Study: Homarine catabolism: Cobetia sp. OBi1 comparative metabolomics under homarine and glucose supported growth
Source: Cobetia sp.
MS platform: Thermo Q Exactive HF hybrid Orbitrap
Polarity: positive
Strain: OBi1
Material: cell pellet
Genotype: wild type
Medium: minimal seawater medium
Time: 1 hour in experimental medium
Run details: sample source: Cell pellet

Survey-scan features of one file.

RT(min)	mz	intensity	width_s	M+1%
13.27	313.997	3.1e4	105	-
13.27	106.053	2.4e4	28	-
13.27	298.903	1.7e4	18	-
13.27	254.939	1.3e4	24	-
13.27	405.162	1.3e4	11	-
13.27	224.100	8.6e3	13	-
13.29	220.926	4.9e4	30	-
13.29	122.007	2.7e4	61	-
13.29	152.057	1.4e4	23	-
13.29	236.900	1.0e4	26	-
13.29	469.011	9.1e3	8	-
13.30	391.033	3.6e4	13	-
13.30	140.986	2.5e4	113	-
13.30	286.249	9.9e3	70	-
13.30	136.076	8.6e3	39	-
13.30	368.054	8.0e3	11	-
13.32	157.042	2.1e4	15	-
13.32	386.048	1.8e4	11	-
13.32	120.973	1.7e4	44	-
13.32	140.107	9.8e3	49	-
13.32	447.028	9.2e3	11	-
13.32	413.015	8.3e3	9	-
13.34	364.066	5.7e4	16	-
13.34	97.992	3.7e4	133	-
13.34	179.036	1.1e4	19	-
13.34	391.961	1.1e4	47	-
13.34	288.290	8.6e3	31	-
13.36	243.073	2.8e4	9	-
13.38	360.997	4.7e4	18	-
13.38	217.970	2.9e4	10	-
13.38	382.979	1.6e4	17	-
13.38	104.037	1.0e4	56	-
13.38	109.102	8.8e3	100	-
13.39	261.038	7.6e4	17	9
13.39	98.985	7.4e4	17	-
13.39	243.027	6.1e4	17	-
13.39	305.001	3.7e4	19	-
13.39	207.006	3.2e4	16	-
13.39	298.993	1.2e4	19	-
13.39	320.975	9.0e3	8	-
